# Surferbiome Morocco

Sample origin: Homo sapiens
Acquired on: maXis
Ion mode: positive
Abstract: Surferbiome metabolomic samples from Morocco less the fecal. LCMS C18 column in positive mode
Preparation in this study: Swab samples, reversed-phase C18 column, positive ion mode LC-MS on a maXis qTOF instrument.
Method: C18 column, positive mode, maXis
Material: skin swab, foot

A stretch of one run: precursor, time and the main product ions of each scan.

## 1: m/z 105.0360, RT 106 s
ions = {84.966: 17, 102.977: 19, 105.036: 100}

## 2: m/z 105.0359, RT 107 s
ions = {104.112: 26, 105.036: 100, 105.073: 30, 105.512: 27}

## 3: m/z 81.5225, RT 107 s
ions = {79.021: 100}

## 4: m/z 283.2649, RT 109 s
ions = {88.051: 39, 97.101: 49, 98.106: 35, 105.033: 41, 109.983: 35, 120.839: 45, 125.100: 44, 132.112: 42, 133.087: 100, 139.116: 37, 154.133: 37, 157.126: 35, 159.000: 37, 160.085: 34, 160.989: 34, 165.035: 46, 165.091: 59, 166.099: 36, 181.164: 32, 191.113: 37, 199.081: 37, 207.121: 34, 211.099: 37, 219.027: 35, 221.047: 34, 223.055: 53, 225.076: 50, 229.051: 34, 243.030: 32, 247.141: 50, 254.048: 32, 256.092: 42, 257.073: 40, 265.147: 42, 266.152: 37, 269.056: 41}

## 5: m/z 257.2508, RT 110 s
ions = {85.105: 27, 87.054: 44, 89.071: 31, 95.094: 29, 99.048: 30, 99.083: 28, 103.076: 35, 105.034: 67, 106.037: 70, 109.101: 28, 113.101: 35, 117.095: 29, 121.106: 29, 123.082: 28, 150.071: 41, 151.083: 33, 152.155: 28, 153.098: 29, 157.086: 34, 160.075: 29, 163.077: 80, 164.082: 36, 167.084: 30, 168.113: 30, 177.120: 35, 182.034: 28, 193.123: 31, 196.139: 28, 222.124: 36, 229.105: 38, 236.114: 32, 239.089: 29, 240.098: 30, 241.148: 36, 245.068: 28, 257.251: 100}

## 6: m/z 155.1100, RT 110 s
ions = {78.898: 47, 91.057: 71, 95.087: 100, 97.067: 57, 99.008: 39, 109.066: 32, 109.101: 64, 113.067: 44, 119.084: 51, 131.977: 47, 136.120: 49, 137.100: 42, 139.081: 39, 143.016: 35, 153.052: 69, 155.108: 85}

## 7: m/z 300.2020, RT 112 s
ions = {89.065: 36, 119.091: 33, 120.082: 35, 121.067: 32, 137.061: 46, 145.147: 38, 163.081: 36, 166.099: 33, 167.071: 35, 169.061: 30, 171.023: 35, 175.105: 36, 185.085: 33, 189.006: 33, 210.092: 30, 215.060: 36, 219.063: 33, 221.036: 28, 221.118: 33, 222.139: 30, 223.059: 37, 238.146: 31, 241.116: 31, 242.080: 37, 249.060: 31, 250.955: 30, 255.058: 38, 258.004: 35, 267.158: 30, 268.075: 49, 277.077: 30, 278.077: 34, 282.123: 30, 283.176: 100, 283.266: 42, 285.162: 33}

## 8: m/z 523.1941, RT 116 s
ions = {88.983: 7, 132.107: 6, 137.058: 6, 160.994: 5, 185.086: 6, 191.067: 6, 206.112: 6, 209.081: 16, 209.139: 5, 246.139: 6, 255.002: 5, 264.921: 5, 265.148: 6, 268.137: 6, 275.126: 6, 283.122: 5, 288.056: 6, 291.089: 5, 293.132: 5, 309.141: 7, 311.082: 5, 337.107: 100, 338.107: 21, 339.114: 11, 342.181: 5, 343.073: 5, 347.130: 7, 365.133: 12, 380.214: 6, 410.061: 5, 455.106: 6, 486.053: 5, 487.097: 5, 499.005: 6, 507.496: 6, 523.190: 5}

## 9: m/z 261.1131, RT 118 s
ions = {91.873: 39, 93.913: 34, 96.050: 28, 102.917: 31, 118.093: 62, 124.995: 31, 125.064: 41, 125.104: 38, 126.033: 38, 127.113: 40, 132.107: 40, 134.066: 39, 143.107: 71, 149.101: 28, 159.001: 33, 159.081: 36, 165.093: 36, 171.064: 40, 172.192: 45, 183.063: 40, 184.159: 33, 188.083: 34, 189.088: 32, 197.123: 43, 200.076: 38, 225.154: 33, 227.090: 36, 235.095: 29, 243.077: 42, 243.128: 29, 243.160: 38, 245.195: 43, 250.093: 30, 253.032: 29, 257.092: 53, 261.115: 100}

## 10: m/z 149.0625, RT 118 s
ions = {76.093: 4, 90.058: 3, 104.079: 4, 105.036: 31, 105.074: 3, 106.040: 14, 107.055: 9, 117.101: 3, 120.937: 4, 121.029: 3, 131.109: 2, 139.079: 1, 149.062: 100}

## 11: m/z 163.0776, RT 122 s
ions = {102.093: 21, 105.038: 65, 106.037: 14, 115.966: 25, 116.094: 16, 129.102: 25, 129.921: 8, 131.006: 18, 131.036: 19, 131.051: 13, 139.985: 23, 140.040: 24, 140.984: 18, 142.026: 20, 144.077: 17, 144.147: 8, 147.071: 21, 147.103: 41, 151.078: 18, 153.076: 22, 163.079: 100}

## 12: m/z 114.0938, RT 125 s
ions = {95.018: 4, 97.067: 11, 114.094: 100}

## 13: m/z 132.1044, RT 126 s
ions = {78.663: 16, 81.288: 12, 86.099: 70, 99.513: 15, 113.966: 18, 132.105: 100}

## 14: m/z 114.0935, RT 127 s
ions = {101.969: 8, 108.022: 1, 114.093: 100}

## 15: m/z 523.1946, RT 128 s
ions = {153.059: 5, 169.091: 5, 181.049: 5, 195.103: 5, 209.079: 9, 211.079: 13, 225.093: 9, 234.175: 5, 247.072: 5, 249.104: 7, 251.125: 8, 253.740: 5, 265.118: 6, 280.152: 6, 283.142: 7, 308.123: 5, 311.131: 8, 326.171: 5, 337.107: 100, 338.110: 26, 339.152: 5, 340.117: 5, 342.725: 4, 344.125: 5, 347.159: 8, 355.059: 5, 361.134: 5, 363.089: 5, 364.109: 5, 365.133: 6, 366.133: 5, 367.134: 7, 429.189: 5, 432.122: 5, 521.124: 5, 521.234: 4}

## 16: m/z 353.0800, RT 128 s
ions = {86.100: 73, 126.970: 60, 149.101: 61, 151.117: 61, 175.202: 62, 185.088: 87, 191.077: 51, 191.157: 53, 197.128: 83, 199.061: 54, 212.073: 75, 221.076: 72, 225.049: 52, 227.018: 56, 236.055: 60, 238.029: 51, 240.073: 60, 243.056: 59, 250.190: 57, 253.000: 55, 256.085: 67, 268.068: 63, 277.080: 57, 278.090: 84, 285.111: 55, 291.124: 58, 305.060: 53, 307.185: 52, 319.109: 63, 333.148: 56, 335.143: 53, 335.267: 69, 338.356: 60, 351.129: 56, 351.166: 100, 351.224: 57}

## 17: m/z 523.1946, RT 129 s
ions = {104.108: 5, 127.073: 6, 150.063: 5, 151.070: 6, 185.082: 5, 188.102: 5, 190.084: 5, 197.011: 5, 209.082: 13, 209.117: 5, 211.077: 4, 213.116: 5, 217.061: 4, 241.078: 6, 253.085: 4, 259.155: 4, 267.125: 4, 279.069: 6, 281.089: 4, 293.114: 7, 295.027: 5, 299.025: 4, 311.126: 6, 325.712: 5, 326.139: 5, 335.179: 4, 337.107: 100, 337.147: 6, 338.110: 26, 338.151: 4, 339.114: 4, 365.138: 7, 399.173: 4, 409.059: 6, 427.683: 4, 475.154: 5}

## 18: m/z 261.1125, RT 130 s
ions = {91.061: 42, 95.047: 35, 109.064: 36, 119.085: 39, 123.081: 100, 124.882: 43, 125.100: 48, 127.077: 47, 129.059: 45, 135.117: 37, 139.077: 44, 143.078: 47, 143.107: 39, 146.046: 38, 147.052: 36, 149.060: 39, 151.115: 39, 166.060: 37, 174.797: 41, 177.112: 41, 181.033: 46, 191.110: 38, 203.180: 44, 209.119: 49, 215.115: 37, 217.143: 43, 225.147: 88, 229.078: 36, 242.148: 36, 242.170: 79, 243.076: 43, 243.124: 98, 243.162: 38, 244.122: 43, 244.144: 48, 246.145: 40}

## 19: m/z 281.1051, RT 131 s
ions = {97.068: 33, 123.042: 38, 125.098: 39, 127.041: 100, 128.047: 29, 131.106: 34, 137.100: 34, 144.059: 33, 153.012: 35, 157.069: 40, 158.998: 28, 163.115: 41, 167.069: 33, 182.067: 40, 184.081: 29, 185.088: 57, 186.061: 29, 193.047: 29, 195.074: 32, 197.087: 32, 200.064: 33, 202.006: 29, 203.056: 36, 203.146: 29, 206.064: 41, 211.053: 37, 219.104: 33, 223.067: 36, 235.096: 54, 238.082: 28, 244.132: 36, 245.120: 32, 259.067: 66, 263.092: 78, 268.071: 34, 277.117: 29}

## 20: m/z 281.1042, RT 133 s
ions = {81.032: 27, 83.051: 26, 91.057: 24, 96.091: 27, 109.028: 26, 111.087: 28, 123.082: 39, 125.062: 38, 127.042: 68, 127.122: 24, 129.066: 24, 149.065: 28, 167.008: 31, 176.177: 26, 183.103: 25, 185.082: 26, 189.056: 26, 196.055: 24, 197.042: 26, 202.048: 31, 205.128: 48, 209.076: 38, 215.019: 26, 223.055: 47, 231.062: 26, 236.102: 31, 247.169: 27, 259.065: 65, 263.092: 100, 265.144: 31, 268.076: 63, 269.075: 35, 270.081: 29, 278.041: 24, 279.197: 39, 281.107: 56}

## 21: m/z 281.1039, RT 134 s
ions = {97.030: 75, 109.066: 67, 109.107: 65, 121.031: 53, 125.062: 61, 127.043: 76, 145.056: 66, 149.092: 67, 153.054: 87, 155.035: 57, 155.987: 60, 173.016: 65, 177.059: 68, 177.091: 64, 179.046: 60, 183.109: 56, 185.051: 53, 187.076: 55, 188.037: 59, 209.047: 58, 211.044: 59, 217.037: 56, 221.012: 51, 233.047: 51, 245.039: 63, 249.044: 73, 251.094: 58, 251.157: 71, 259.063: 100, 260.087: 55, 262.140: 54, 263.096: 72, 266.113: 61, 267.057: 53, 268.082: 71, 273.025: 62}

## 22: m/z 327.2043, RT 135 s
ions = {86.094: 44, 89.061: 100, 109.049: 61, 109.065: 52, 119.051: 46, 127.113: 36, 133.088: 73, 137.135: 43, 139.081: 59, 145.027: 41, 147.079: 42, 149.062: 38, 149.096: 40, 158.129: 40, 161.103: 38, 172.134: 36, 175.976: 38, 177.114: 43, 185.080: 46, 189.052: 35, 189.096: 38, 215.115: 39, 221.136: 35, 236.165: 41, 239.129: 39, 241.155: 44, 243.064: 36, 261.162: 41, 265.212: 39, 275.118: 38, 277.037: 38, 292.047: 48, 307.210: 37, 325.169: 65, 325.220: 42, 325.300: 37}

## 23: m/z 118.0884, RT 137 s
ions = {117.067: 17, 117.113: 23, 118.065: 26, 118.090: 100}

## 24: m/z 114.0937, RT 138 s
ions = {97.065: 14, 108.858: 7, 114.092: 100}

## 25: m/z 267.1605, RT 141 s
ions = {112.101: 25, 123.080: 20, 125.031: 18, 133.085: 23, 137.105: 25, 141.098: 22, 149.101: 18, 153.054: 23, 159.086: 19, 173.098: 22, 177.120: 21, 179.006: 18, 184.994: 20, 185.126: 26, 187.101: 22, 189.132: 20, 191.127: 20, 201.075: 20, 204.111: 24, 204.142: 18, 205.978: 22, 209.125: 20, 210.129: 21, 222.115: 17, 222.154: 24, 231.108: 22, 231.146: 24, 233.122: 25, 246.794: 19, 248.167: 20, 249.118: 30, 249.152: 38, 250.116: 21, 257.086: 22, 263.083: 24, 267.157: 100}

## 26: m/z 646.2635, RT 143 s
ions = {149.062: 100, 150.066: 15, 151.039: 9, 159.123: 8, 163.079: 11, 167.074: 7, 217.128: 7, 232.105: 7, 241.085: 7, 245.011: 8, 255.123: 7, 259.136: 7, 265.109: 6, 265.161: 7, 293.143: 7, 301.136: 8, 303.113: 7, 307.126: 14, 315.127: 45, 316.128: 17, 326.190: 8, 331.170: 7, 332.153: 16, 333.123: 6, 333.210: 7, 335.045: 7, 335.231: 7, 337.107: 24, 342.185: 10, 365.137: 12, 369.137: 7, 373.185: 6, 383.178: 7, 389.174: 13, 399.063: 7, 483.170: 8}

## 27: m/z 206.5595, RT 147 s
ions = {83.051: 44, 86.976: 52, 91.053: 42, 100.994: 46, 105.037: 88, 106.054: 27, 107.088: 52, 125.095: 49, 133.103: 49, 135.081: 38, 143.109: 34, 145.090: 45, 148.073: 34, 149.097: 100, 153.042: 74, 153.096: 79, 161.009: 33, 164.988: 15, 165.130: 54, 169.024: 31, 169.109: 34, 173.085: 36, 179.003: 48, 182.990: 40, 184.083: 43, 188.106: 30, 188.173: 70, 190.130: 45, 193.088: 33, 195.048: 54, 195.866: 20, 197.011: 50, 201.120: 69, 204.034: 51, 205.014: 21}

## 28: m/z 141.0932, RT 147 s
ions = {74.978: 24, 79.060: 24, 95.086: 67, 97.066: 32, 98.954: 21, 101.058: 29, 113.971: 38, 116.968: 100, 117.144: 7, 118.064: 47, 118.897: 22, 123.082: 32, 123.099: 39, 124.085: 35, 125.099: 65, 138.954: 32, 141.095: 54}

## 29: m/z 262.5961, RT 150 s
ions = {83.087: 51, 93.075: 44, 100.047: 62, 109.070: 52, 121.066: 54, 125.062: 45, 139.078: 54, 149.091: 46, 151.081: 56, 151.110: 55, 153.093: 58, 162.101: 100, 178.073: 44, 181.094: 43, 193.088: 50, 196.122: 58, 197.017: 81, 203.071: 77, 209.070: 79, 209.155: 80, 217.084: 54, 217.123: 86, 217.269: 43, 225.114: 44, 227.078: 49, 227.123: 59, 227.165: 52, 229.107: 63, 230.117: 65, 243.073: 61, 244.154: 44, 245.082: 68, 245.137: 57, 245.164: 54, 247.115: 50, 261.074: 52}

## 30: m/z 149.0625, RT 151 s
ions = {79.021: 3, 88.951: 2, 92.080: 2, 93.069: 1, 103.076: 3, 103.881: 2, 105.000: 1, 105.035: 15, 105.078: 1, 106.880: 1, 107.049: 2, 112.929: 3, 113.067: 3, 113.967: 2, 119.088: 1, 121.068: 2, 121.986: 2, 124.924: 2, 124.991: 3, 130.061: 2, 132.010: 3, 143.004: 2, 149.062: 100}

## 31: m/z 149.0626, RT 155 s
ions = {82.000: 3, 97.992: 3, 99.000: 3, 103.038: 4, 105.037: 30, 107.086: 3, 110.986: 4, 112.959: 2, 120.088: 3, 123.096: 3, 124.895: 4, 125.006: 4, 132.002: 4, 132.869: 5, 134.052: 4, 142.997: 3, 147.067: 3, 149.062: 100}

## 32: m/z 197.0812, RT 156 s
ions = {95.050: 27, 95.086: 14, 95.115: 12, 97.028: 18, 109.101: 10, 123.089: 19, 125.060: 14, 138.100: 16, 140.051: 14, 151.042: 19, 151.101: 13, 152.082: 10, 153.088: 11, 153.955: 15, 154.039: 21, 154.971: 15, 155.070: 14, 156.037: 24, 157.056: 12, 166.060: 20, 172.986: 10, 173.021: 16, 175.065: 21, 179.114: 14, 180.042: 13, 189.069: 11, 197.080: 100}

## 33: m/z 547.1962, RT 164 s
ions = {86.100: 4, 103.038: 4, 111.078: 4, 149.098: 4, 161.065: 5, 181.054: 7, 189.085: 4, 193.080: 5, 209.159: 4, 211.097: 4, 213.082: 5, 230.144: 5, 233.081: 15, 251.172: 5, 253.933: 4, 265.110: 4, 267.129: 4, 267.163: 6, 283.155: 4, 295.102: 5, 309.038: 4, 311.117: 4, 321.136: 4, 333.213: 5, 334.132: 4, 335.155: 5, 337.107: 100, 338.110: 11, 364.187: 4, 389.063: 4, 450.242: 4, 460.707: 5, 505.200: 5, 506.980: 5, 545.202: 6, 545.269: 4}

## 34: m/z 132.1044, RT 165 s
ions = {86.099: 42, 113.969: 13, 125.917: 15, 130.027: 14, 132.105: 100}

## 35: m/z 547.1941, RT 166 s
ions = {89.059: 5, 124.039: 5, 133.101: 6, 182.060: 5, 183.111: 6, 189.974: 5, 203.072: 5, 206.046: 4, 207.106: 5, 224.980: 5, 230.177: 5, 233.080: 20, 245.157: 5, 252.112: 5, 261.082: 4, 263.148: 6, 284.159: 5, 288.110: 5, 291.050: 5, 308.169: 5, 320.119: 4, 323.864: 6, 327.271: 7, 334.074: 4, 337.105: 100, 337.166: 5, 337.980: 5, 338.111: 27, 349.166: 6, 357.171: 5, 371.229: 5, 389.209: 4, 408.722: 6, 439.176: 5, 450.158: 6, 465.164: 6}

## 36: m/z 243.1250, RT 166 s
ions = {85.032: 43, 97.020: 42, 101.030: 38, 107.087: 57, 111.086: 45, 114.058: 35, 123.051: 48, 123.080: 45, 127.079: 40, 129.093: 35, 130.061: 45, 130.090: 45, 131.088: 34, 133.103: 35, 137.063: 41, 138.928: 37, 144.031: 44, 155.106: 36, 159.098: 37, 160.080: 42, 161.097: 40, 163.114: 47, 164.061: 37, 165.092: 47, 168.142: 35, 179.109: 34, 181.124: 37, 183.102: 54, 197.083: 35, 207.104: 65, 207.140: 100, 209.082: 37, 213.087: 50, 225.113: 68, 227.129: 53, 243.122: 84}

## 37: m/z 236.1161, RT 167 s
ions = {95.084: 12, 117.881: 14, 121.068: 20, 128.885: 11, 130.068: 16, 137.095: 12, 143.111: 11, 156.111: 18, 159.068: 100, 160.069: 20, 161.067: 13, 166.091: 12, 172.051: 13, 172.121: 18, 173.122: 18, 174.067: 12, 175.073: 13, 176.053: 34, 179.088: 20, 189.093: 16, 191.075: 18, 192.101: 10, 193.119: 16, 194.029: 13, 199.143: 26, 200.143: 21, 201.112: 48, 201.157: 18, 202.113: 16, 208.106: 13, 214.069: 33, 217.140: 14, 218.162: 14, 219.107: 28, 220.070: 18, 236.119: 20}

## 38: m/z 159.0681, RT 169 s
ions = {84.039: 15, 84.967: 8, 93.071: 8, 95.086: 24, 97.073: 5, 97.105: 11, 97.968: 20, 99.044: 16, 113.096: 8, 113.958: 7, 114.092: 12, 117.056: 10, 117.071: 6, 121.956: 9, 140.076: 8, 140.114: 12, 141.092: 7, 141.962: 8, 147.030: 8, 155.005: 9, 159.068: 100}

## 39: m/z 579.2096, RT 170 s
ions = {104.110: 15, 133.101: 18, 161.103: 16, 167.071: 46, 173.068: 25, 175.123: 16, 181.051: 30, 182.072: 15, 193.086: 23, 233.083: 69, 235.097: 37, 265.108: 25, 265.145: 28, 267.160: 100, 268.164: 19, 279.158: 18, 286.183: 16, 288.059: 34, 289.116: 16, 289.140: 16, 295.147: 16, 309.083: 16, 317.078: 18, 334.099: 17, 337.108: 25, 338.112: 39, 341.152: 17, 365.137: 42, 366.144: 26, 368.144: 15, 387.146: 27, 400.155: 15, 417.157: 67, 561.299: 16, 562.276: 19, 579.208: 51}

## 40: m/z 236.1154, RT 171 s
ions = {119.090: 21, 122.033: 18, 125.099: 11, 133.068: 15, 135.048: 11, 147.119: 16, 148.076: 12, 153.098: 14, 157.103: 10, 159.067: 100, 160.071: 14, 167.071: 16, 169.052: 8, 171.121: 10, 173.071: 14, 173.121: 18, 177.030: 7, 181.121: 13, 187.068: 12, 187.087: 13, 189.093: 6, 191.107: 14, 192.103: 12, 197.012: 18, 202.105: 11, 206.110: 18, 215.112: 18, 218.131: 14, 218.154: 13, 219.074: 12, 219.106: 14, 221.082: 6, 224.098: 11, 227.063: 10, 230.080: 15, 231.088: 16}
